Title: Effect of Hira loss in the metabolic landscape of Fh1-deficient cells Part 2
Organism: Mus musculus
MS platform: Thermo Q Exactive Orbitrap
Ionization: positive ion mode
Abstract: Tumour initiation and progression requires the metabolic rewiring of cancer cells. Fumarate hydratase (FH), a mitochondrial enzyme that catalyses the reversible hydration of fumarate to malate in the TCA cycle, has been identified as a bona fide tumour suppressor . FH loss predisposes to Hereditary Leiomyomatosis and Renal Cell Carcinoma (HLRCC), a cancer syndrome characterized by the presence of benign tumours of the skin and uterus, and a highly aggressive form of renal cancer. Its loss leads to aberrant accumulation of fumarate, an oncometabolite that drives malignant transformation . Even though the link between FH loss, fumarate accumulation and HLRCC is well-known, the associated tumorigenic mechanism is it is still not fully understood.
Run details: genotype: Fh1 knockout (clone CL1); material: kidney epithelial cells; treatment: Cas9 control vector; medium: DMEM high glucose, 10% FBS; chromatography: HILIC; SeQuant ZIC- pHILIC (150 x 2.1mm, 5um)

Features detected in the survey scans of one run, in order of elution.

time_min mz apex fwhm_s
19.13 129.139 8.4e5 13
19.15 340.882 2.6e5 6
19.19 98.984 8.9e5 39
19.19 202.922 1.3e5 97
19.19 830.946 1.2e5 18
19.19 111.067 1.2e5 99
19.21 135.102 5.6e5 131
19.21 212.104 3.7e5 197
19.21 212.081 1.7e5 45
19.28 114.091 1.2e6 18
19.28 226.937 1.2e5 80
19.30 180.964 1.9e5 122
19.30 186.944 1.5e5 133
19.36 129.139 8.9e5 20
19.36 72.081 5.2e5 47
19.36 158.165 4.0e5 58
19.36 212.063 1.7e5 12
19.38 114.091 1.4e6 8
19.38 88.076 7.2e5 81
19.38 141.113 1.6e5 144
19.43 142.948 4.2e5 127
19.53 114.091 1.3e6 8
19.62 212.125 1.8e5 19
19.68 114.091 1.2e6 8
19.68 98.984 9.1e5 29
19.68 300.195 2.1e5 61
19.81 288.225 3.6e5 214
19.81 212.109 1.7e5 82
19.85 114.091 1.3e6 10
19.85 308.091 1.8e5 252
19.85 372.066 1.2e5 75
19.90 98.984 8.9e5 23
19.92 140.971 3.0e5 147
19.94 88.076 7.9e5 26
19.94 212.178 1.4e5 46
19.94 100.039 1.4e5 115
19.96 212.106 4.3e5 180
20.00 423.183 3.2e5 63
20.02 123.040 4.2e5 156
20.07 305.251 7.9e5 237
20.07 88.076 6.7e5 15
20.09 212.081 2.0e5 61
20.11 212.127 1.9e5 14
20.11 139.018 1.8e5 181
20.11 97.991 1.3e5 121
20.17 98.984 8.5e5 11
20.17 135.102 5.6e5 36
20.17 212.084 4.4e5 92
20.17 143.040 3.8e5 86
20.19 212.064 1.5e5 15
20.22 271.143 4.2e5 22
20.24 382.200 1.6e5 60
20.28 212.118 1.2e5 36
20.38 462.146 2.5e5 205
20.41 98.984 8.9e5 32
20.41 193.095 1.9e5 44
20.45 152.128 2.2e5 206
20.56 236.113 1.8e5 211
20.62 143.040 3.5e5 51
20.68 164.067 3.2e5 174
20.70 177.112 1.5e5 198
20.92 830.944 3.0e5 15
20.94 212.085 4.3e5 178
20.94 831.112 2.4e5 9
20.96 98.984 9.1e5 10
20.96 212.087 4.5e5 104
20.98 831.361 1.7e5 10
20.98 830.861 1.3e5 15
21.00 287.149 2.4e5 183
21.00 830.777 1.5e5 6
21.00 212.011 1.4e5 31
21.00 353.207 1.2e5 39
21.02 831.029 2.7e5 5
21.06 212.081 2.0e5 62
21.06 212.181 1.4e5 10
21.08 200.172 3.9e5 257
21.11 482.405 1.5e5 11
21.11 406.222 1.5e5 22
21.15 98.984 9.5e5 22
21.15 441.188 2.9e5 12
21.15 251.175 2.2e5 31
21.15 448.290 2.1e5 11
21.15 220.133 1.7e5 20
21.15 109.101 1.6e5 55
21.15 267.172 1.5e5 13
21.15 273.097 1.4e5 15
21.17 425.214 1.5e6 13
21.17 361.222 9.9e5 13
21.17 329.159 7.4e5 12
21.17 378.248 6.0e5 10
21.17 420.259 5.4e5 11
21.17 506.296 2.6e5 14
21.17 259.154 2.0e5 15
21.17 438.379 1.5e5 13
21.17 434.274 1.3e5 14
21.17 380.337 1.3e5 17
21.17 161.096 1.3e5 25
21.19 310.235 2.0e5 15
21.19 394.352 1.6e5 12
21.21 316.188 1.2e5 19
